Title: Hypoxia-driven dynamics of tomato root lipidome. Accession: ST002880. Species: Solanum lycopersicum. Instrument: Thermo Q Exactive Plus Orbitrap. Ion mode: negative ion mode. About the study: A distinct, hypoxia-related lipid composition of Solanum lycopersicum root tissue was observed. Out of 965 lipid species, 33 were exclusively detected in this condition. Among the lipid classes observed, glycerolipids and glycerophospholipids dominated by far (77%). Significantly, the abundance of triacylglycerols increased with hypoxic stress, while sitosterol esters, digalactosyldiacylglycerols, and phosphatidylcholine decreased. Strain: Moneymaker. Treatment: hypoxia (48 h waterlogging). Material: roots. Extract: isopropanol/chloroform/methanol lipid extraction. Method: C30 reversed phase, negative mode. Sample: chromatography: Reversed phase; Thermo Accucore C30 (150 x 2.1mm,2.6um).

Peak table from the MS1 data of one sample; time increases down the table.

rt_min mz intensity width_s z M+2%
1.75 158.9673 1.3e5 24 - -
1.75 311.1324 6.7e4 22 - -
1.75 152.9774 6.6e4 21 - -
1.75 132.9268 6.5e4 21 - -
1.75 359.9799 6.2e4 18 - -
1.75 219.1749 6.2e4 24 - -
1.78 160.9344 4.3e5 142 - -
1.78 299.1499 3.2e5 19 - -
1.78 134.9205 2.8e5 182 - -
1.78 303.1536 5.7e4 14 - -
1.80 147.9200 3.8e5 65 - -
1.80 397.2264 1.5e5 13 - -
1.80 158.9677 1.4e5 22 - -
1.80 151.9878 1.2e5 139 - -
1.80 159.0388 1.1e5 21 - -
1.80 415.3179 1.0e5 21 - -
1.80 116.9687 1.0e5 19 - -
1.80 292.1637 8.4e4 26 - -
1.80 316.2575 6.1e4 21 - -
1.80 132.9166 6.0e4 19 - -
1.80 103.9298 5.6e4 62 - -
1.83 130.9277 4.6e5 57 - -
1.83 115.9150 1.9e5 30 - -
1.83 144.9163 1.3e5 18 - -
1.83 362.8755 5.6e4 101 - -
1.83 352.0931 5.0e4 19 - -
1.86 145.9255 2.3e5 311 - -
1.86 291.2000 2.0e5 22 - -
1.86 115.8788 1.8e5 26 - -
1.86 144.8655 1.2e5 27 - -
1.86 144.9586 9.3e4 35 - -
1.86 116.8860 8.4e4 26 - -
1.86 198.9213 7.9e4 54 - -
1.86 132.8723 5.8e4 38 - -
1.86 595.2895 5.4e4 11 - -
1.88 474.2624 4.1e5 24 1 -
1.88 148.9177 2.5e5 468 - -
1.88 160.9782 2.2e5 40 - -
1.88 115.9235 1.7e5 48 - -
1.88 158.9814 1.3e5 13 - -
1.88 393.1044 9.4e4 10 - -
1.91 249.1494 1.3e5 26 - -
1.91 183.0112 1.2e5 27 - -
1.91 293.3409 5.6e4 13 - -
1.91 299.2228 5.4e4 53 - -
1.91 100.9286 5.3e4 45 - -
1.94 102.9305 2.4e5 54 - -
1.94 160.9173 2.0e5 38 - -
1.94 115.9594 1.9e5 56 1 -
1.94 314.9679 1.4e5 22 - -
1.94 116.9677 8.8e4 56 - -
1.94 413.1905 8.3e4 14 - -
1.94 235.1700 7.4e4 14 - -
1.96 100.9245 5.6e5 30 - -
1.96 291.1603 4.0e5 26 - -
1.96 131.9143 4.0e5 290 - -
1.96 360.9734 2.8e5 24 1 33
1.96 358.9763 2.7e5 24 - -
1.96 426.2650 2.0e5 30 - -
1.96 295.2277 1.9e5 30 1 -
1.96 115.9155 1.7e5 35 - -
1.96 115.9607 1.7e5 14 - -
1.96 101.9227 1.6e5 498 - -
1.96 380.0933 9.6e4 21 - -
1.96 512.2991 6.7e4 22 - -
1.99 312.9709 1.6e5 22 - -
1.99 144.9281 1.2e5 33 - -
1.99 144.9783 1.1e5 57 - -
1.99 346.1448 7.3e4 24 - -
1.99 202.8567 6.4e4 81 - -
1.99 300.1533 6.4e4 19 - -
1.99 132.9716 5.5e4 72 - -
1.99 316.9648 5.4e4 19 - -
2.09 507.2725 5.3e4 10 - -
2.12 538.3149 8.6e4 35 - -
2.12 441.1563 8.1e4 22 - -
2.12 341.2333 5.2e4 41 - -
2.15 115.9607 1.2e5 24 - -
2.15 277.8747 6.4e4 73 - -
2.15 116.9690 6.3e4 24 - -
2.18 389.2703 7.1e4 27 - -
2.18 193.9318 5.6e4 13 - -
2.20 373.1691 1.1e5 24 - -
2.20 423.2752 1.1e5 16 - -
2.20 295.1373 8.3e4 21 - -
2.20 228.9937 7.7e4 86 - -
2.20 116.9310 6.6e4 10 - -
2.23 115.8794 1.6e5 30 - -
2.23 472.2703 1.3e5 30 - -
2.23 433.1808 1.2e5 30 - -
2.23 305.2156 9.3e4 22 - -
2.23 723.3811 6.6e4 21 1 -
2.23 442.1078 6.1e4 11 - -
2.23 362.0681 5.8e4 22 - -
2.23 452.2783 5.6e4 14 - -
2.23 293.0148 5.4e4 10 - -
2.25 293.2118 2.2e5 29 1 -
2.25 296.1782 9.9e4 16 - -
2.25 441.2524 7.0e4 14 - -
2.25 392.0933 6.0e4 14 - -
2.25 251.1481 5.6e4 24 - -
2.28 326.1877 1.9e5 37 - -
2.28 341.1428 9.3e4 22 - -
2.28 427.2683 6.8e4 18 - -
2.28 497.1793 6.6e4 27 - -
2.28 450.2624 6.4e4 35 - -
2.28 439.2662 6.1e4 19 - -
2.31 526.3149 3.3e5 27 1 -
2.31 115.9149 1.5e5 18 - -
2.31 297.2435 1.0e5 29 - -
2.31 144.9804 7.4e4 14 - -
2.31 359.1536 7.1e4 26 - -
2.31 327.1802 5.5e4 13 - -
2.33 158.9675 6.2e4 21 - -
2.33 427.1407 5.5e4 21 - -
2.36 190.9204 1.6e5 247 - -
2.36 388.2706 8.8e4 16 - -
2.36 132.9268 5.6e4 45 - -
2.39 250.1447 3.7e5 26 - -
2.39 438.2625 2.9e5 24 - -
2.39 115.9157 1.4e5 24 - -
2.39 666.0599 1.3e5 51 1 -
2.39 112.9807 7.7e4 32 - -
2.41 116.9236 9.9e4 19 - -
2.44 243.1964 1.0e5 46 - -
2.47 115.9236 1.7e5 70 - -
2.49 571.2887 1.5e5 21 1 -
2.49 144.9282 1.1e5 56 - -
2.49 116.9314 8.3e4 34 - -
2.49 484.2760 5.9e4 13 - -
2.52 130.9277 3.8e5 18 - -
2.55 383.1865 3.9e5 30 1 -
2.55 115.9149 1.5e5 32 - -
2.55 213.9180 1.1e5 72 - -
2.55 106.0396 9.1e4 14 - -
2.55 176.9123 5.9e4 53 - -
2.57 187.9258 8.2e4 218 - -
2.57 193.9306 6.6e4 10 - -
2.60 116.9236 1.0e5 11 - -
2.63 244.8485 1.1e5 72 - -
2.63 433.2360 1.0e5 37 1 -
2.63 418.8762 9.0e4 67 - -
2.63 116.8863 7.1e4 10 - -
2.65 269.2123 2.2e5 32 1 -
2.65 115.8783 1.4e5 37 - -
2.65 578.3461 9.2e4 26 - -
2.65 303.1999 5.9e4 30 - -
2.65 158.9094 5.3e4 32 - -
2.65 116.9691 5.1e4 16 - -
2.68 144.9165 1.1e5 27 - -
2.68 112.9459 7.5e4 16 - -
2.68 301.1596 5.8e4 19 - -
2.68 548.2992 5.2e4 43 - -
2.71 299.0956 1.7e5 21 - -
2.73 353.2122 1.0e5 11 - -
2.76 283.2279 5.3e4 8 - -
2.79 483.2728 1.8e5 30 - -
2.79 116.9236 9.3e4 11 - -
2.79 193.9307 7.3e4 21 - -
2.79 490.2938 5.8e4 18 - -
2.81 130.9277 3.8e5 29 - -
2.81 319.2311 5.5e4 16 - -
2.84 337.2056 2.0e5 19 1 -
2.89 344.0932 2.1e5 21 - -
2.89 480.2733 6.3e4 16 - -
2.89 328.0985 6.1e4 11 - -
2.95 287.9036 1.0e5 124 - -
3.00 100.9245 5.0e5 32 - -
3.00 112.9802 8.4e4 16 - -
3.00 585.3045 7.5e4 19 1 -
3.03 144.8657 9.3e4 16 - -
3.03 116.9232 8.1e4 43 - -
3.03 206.8826 6.5e4 35 - -
3.05 241.9134 1.1e5 29 - -
3.05 480.3088 6.6e4 24 - -
3.05 171.9308 5.0e4 14 - -
3.08 147.9200 3.0e5 417 - -
3.08 699.3811 1.5e5 30 1 -
3.08 163.8963 1.1e5 67 - -
3.08 144.9281 1.0e5 37 - -
3.08 193.9308 8.1e4 32 - -
3.11 566.3461 2.8e5 27 1 -
3.11 116.9237 9.2e4 29 - -
3.11 174.9253 7.6e4 77 - -
3.11 129.9351 7.4e4 73 - -
3.11 299.2591 5.0e4 50 - -
3.13 115.9150 1.5e5 14 - -
3.13 112.9802 8.6e4 21 - -
3.13 401.2002 7.9e4 24 - -
3.13 513.3324 5.0e4 10 - -
3.16 115.9596 1.4e5 22 - -
3.21 558.1014 6.7e4 18 - -
3.24 381.2316 1.5e5 13 - -
3.24 112.9882 8.5e4 56 - -
3.24 300.2050 6.1e4 16 - -
3.27 107.9249 5.3e4 91 - -
3.27 551.1987 5.1e4 8 - -
3.29 201.1125 3.6e5 6 - -
3.29 128.9272 3.4e5 6 - -
3.29 261.1343 2.4e5 6 - -
3.29 146.9378 2.3e5 6 - -
3.29 116.0339 1.5e5 46 - -
3.29 247.1185 1.4e5 10 - -
3.29 193.0343 1.3e5 14 - -
3.29 248.9603 1.2e5 6 - -
3.29 111.0074 1.2e5 13 - -
3.29 141.0181 1.2e5 6 - -
3.29 233.1027 9.7e4 13 - -
3.29 161.0444 9.6e4 10 - -
3.29 201.0761 9.5e4 8 - -
3.29 126.0183 9.0e4 6 - -
3.29 215.1283 9.0e4 16 - -
3.29 128.0339 8.9e4 8 - -
3.29 158.0811 8.5e4 46 - -
3.29 105.0178 8.5e4 10 - -
3.29 147.0652 6.7e4 6 - -
3.29 176.9123 6.7e4 14 - -
3.29 119.0336 6.7e4 19 - -
3.29 224.8797 6.6e4 27 - -
3.29 197.0812 6.2e4 18 - -
3.29 215.0919 6.2e4 33 - -
3.29 140.0340 5.9e4 35 - -
3.29 147.0286 5.9e4 11 - -
3.29 229.1441 5.4e4 54 - -
3.29 229.1076 5.1e4 24 - -
3.29 165.0182 5.0e4 14 - -
3.32 226.9780 1.8e5 65 - -
3.32 261.9141 1.1e5 33 - -
3.32 432.2963 8.5e4 19 - -
3.32 158.9815 7.9e4 13 - -
3.35 399.1267 2.4e5 18 1 -
3.35 572.3839 2.2e5 26 - -
3.35 299.2016 1.9e5 18 - -
3.35 115.9236 1.6e5 19 - -
3.35 112.9882 1.1e5 30 - -
3.35 112.9447 9.7e4 29 - -
3.35 116.9312 8.8e4 41 - -
3.35 158.9822 8.2e4 14 - -
3.35 447.1323 6.5e4 16 - -
3.35 158.9088 5.9e4 30 - -
3.37 473.2824 2.0e5 26 1 -
3.37 428.1296 1.1e5 19 - -
3.37 345.2071 1.1e5 18 - -
3.37 134.9264 1.0e5 287 - -
3.37 497.2885 9.7e4 14 - -
3.43 425.2577 7.6e4 13 - -
3.45 478.2937 1.4e5 26 1 -
3.45 144.9164 1.1e5 59 - -
3.48 130.9277 4.0e5 41 - -
3.48 484.3314 3.6e5 26 - -
3.48 257.2121 1.1e5 35 - -
3.48 634.2671 5.3e4 8 - -
3.48 132.8722 5.2e4 49 - -
3.48 358.1088 5.0e4 18 - -
3.51 295.2278 2.6e5 26 1 -
3.51 157.8999 8.4e4 115 - -
3.53 241.9133 9.1e4 40 - -
3.56 213.9181 1.3e5 40 - -
3.58 113.0230 2.0e5 11 - -
3.58 163.0238 1.5e5 14 - -
3.58 219.0669 1.2e5 13 1 -
3.58 112.9883 1.1e5 28 - -
3.58 277.8747 1.0e5 19 - -
3.61 131.0337 5.2e5 13 - -
3.61 117.0179 5.1e5 10 - -
3.61 197.8071 4.7e5 13 - -
3.61 195.8101 4.3e5 10 - -
3.61 219.1860 2.4e5 14 - -
3.61 319.8170 2.3e5 13 - -
3.61 135.8935 2.1e5 30 - -
3.61 199.8042 2.1e5 13 - -
3.61 294.1793 2.0e5 10 - -
3.61 205.8389 2.0e5 14 - -
3.61 219.2808 1.9e5 14 - -
3.61 207.8360 1.8e5 11 - -
3.61 112.9976 1.5e5 8 - -
3.61 821.4174 1.1e5 25 1 -
3.61 137.8906 8.2e4 16 - -
3.61 183.8970 8.1e4 16 - -
3.61 153.8675 7.0e4 10 - -
3.61 323.8113 6.9e4 10 - -
3.61 295.8668 6.9e4 26 - -
3.61 127.0024 5.7e4 49 - -
3.61 158.9897 5.4e4 37 - -
3.61 135.9012 5.2e4 35 - -
3.64 557.3583 1.2e5 18 - -
3.64 524.2991 1.1e5 22 - -
3.64 718.4299 9.9e4 38 1 -
3.64 713.3967 9.1e4 10 1 -
3.64 215.8679 7.2e4 14 - -
3.64 165.8935 6.6e4 30 - -
3.64 225.8967 6.2e4 8 - -
3.64 181.8885 5.6e4 21 - -
3.67 221.0814 2.5e5 16 - -
3.67 163.8963 2.4e5 19 - -
3.67 137.0232 2.1e5 14 - -
3.67 219.0711 1.7e5 8 - -
3.67 179.8914 1.5e5 29 - -
3.67 115.9152 1.3e5 48 - -
3.67 132.8989 1.1e5 16 - -
3.67 188.1001 1.0e5 16 - -
3.67 173.0082 9.5e4 11 - -
3.67 233.0663 9.2e4 11 - -
3.67 168.8352 7.9e4 6 - -
3.67 443.8234 7.1e4 13 - -
3.67 165.8363 6.0e4 10 - -
3.67 155.8646 5.9e4 13 - -
3.67 234.8196 5.7e4 16 - -
3.67 257.8190 5.0e4 8 - -
3.69 321.8139 2.0e5 10 - -
3.69 201.1125 2.0e5 16 - -
3.69 293.8697 1.8e5 33 1 -
3.69 170.8323 1.1e5 13 - -
3.69 580.3619 7.8e4 18 - -
3.69 146.0527 6.2e4 26 - -
3.69 329.8458 5.6e4 14 - -
3.74 193.9306 6.1e4 29 - -
3.77 115.9232 1.5e5 70 - -
3.80 144.9280 1.2e5 54 - -
3.80 144.9786 1.0e5 75 - -
3.80 116.9680 7.2e4 97 - -
3.82 116.9232 8.8e4 30 - -
3.85 144.9165 1.1e5 68 - -
3.88 100.9245 5.0e5 44 - -
3.88 418.8762 1.3e5 32 - -
3.90 197.8558 1.3e5 43 - -
3.90 371.8857 7.1e4 30 - -
3.90 537.3277 5.9e4 27 - -
3.93 146.9301 1.2e5 213 - -
3.93 144.9175 9.5e4 24 - -
3.96 257.9084 2.9e5 38 - -
4.03 115.9247 1.4e5 25 - -
4.03 115.9261 5.7e4 21 - -
4.06 158.9805 7.8e4 44 - -
4.09 393.1377 5.8e4 22 - -
4.11 115.9234 1.7e5 144 - -
4.11 339.2328 1.7e5 17 - -
4.11 112.9883 1.1e5 38 - -
4.11 112.9807 8.1e4 35 - -
4.11 132.9274 5.6e4 36 - -
4.14 158.9813 1.1e5 28 - -
4.14 158.9674 8.8e4 29 - -
4.14 158.9083 8.3e4 20 - -
4.14 193.9307 7.2e4 41 - -
4.14 420.1458 5.2e4 19 - -
4.14 248.9603 5.2e4 24 - -
4.17 130.9277 3.7e5 21 - -
4.17 836.4360 7.2e4 17 - -
4.17 438.1350 6.5e4 13 - -
4.22 113.0231 1.9e5 24 - -
4.22 115.9595 1.5e5 38 - -
4.25 835.4333 1.4e5 13 - -
4.27 115.9151 1.4e5 31 - -
4.27 550.1451 6.5e4 19 1 -
4.27 409.2330 5.6e4 13 - -
4.32 277.2173 1.8e5 16 1 -
4.32 323.2226 8.5e4 17 - -
4.32 406.1452 8.4e4 22 - -
4.32 158.9102 8.2e4 14 - -
4.32 112.9977 6.1e4 49 - -
4.35 536.1174 1.3e5 22 1 -
4.35 158.9677 9.8e4 36 - -
4.38 114.9326 5.6e5 10 - -
4.38 115.8791 1.4e5 35 - -
4.38 115.9155 1.3e5 27 - -
4.38 112.9802 1.0e5 54 - -
4.38 158.9689 8.3e4 14 - -
4.38 116.8865 7.7e4 14 - -
4.38 317.2332 5.8e4 8 - -
4.38 207.9305 5.3e4 13 - -
4.43 115.9593 1.4e5 14 - -
4.50 144.9165 1.1e5 50 - -
4.50 191.9187 6.2e4 11 - -
4.53 201.8488 6.9e4 52 - -
4.53 299.7763 6.0e4 62 - -
4.56 737.3967 2.4e5 17 1 15
4.58 471.3802 6.1e4 11 - -
4.61 112.9892 6.8e4 13 - -
4.61 640.6375 6.2e4 13 - -
4.64 372.1245 2.8e5 22 1 -
4.64 327.1269 2.3e5 20 - -
4.64 112.9886 8.2e4 17 - -
4.64 486.1017 5.2e4 16 - -
4.69 100.9245 5.0e5 36 - -
4.69 115.9151 1.4e5 16 - -
4.69 301.9039 1.2e5 55 - -
4.69 193.9307 7.0e4 20 - -
4.69 800.6205 5.6e4 14 - -
4.72 297.2435 9.0e4 24 1 -
4.74 241.9133 6.6e4 33 - -
4.74 228.9053 5.3e4 38 - -
4.77 112.9803 7.4e4 21 - -
4.80 130.9277 3.6e5 19 - -
4.80 417.8757 3.6e5 98 - -
4.80 257.9084 2.6e5 47 - -
4.80 244.8485 1.4e5 62 - -
4.80 213.9180 1.3e5 51 - -
4.80 371.8856 7.5e4 44 1 -
4.82 115.9598 1.4e5 13 - -
4.85 373.1875 7.1e4 24 - -
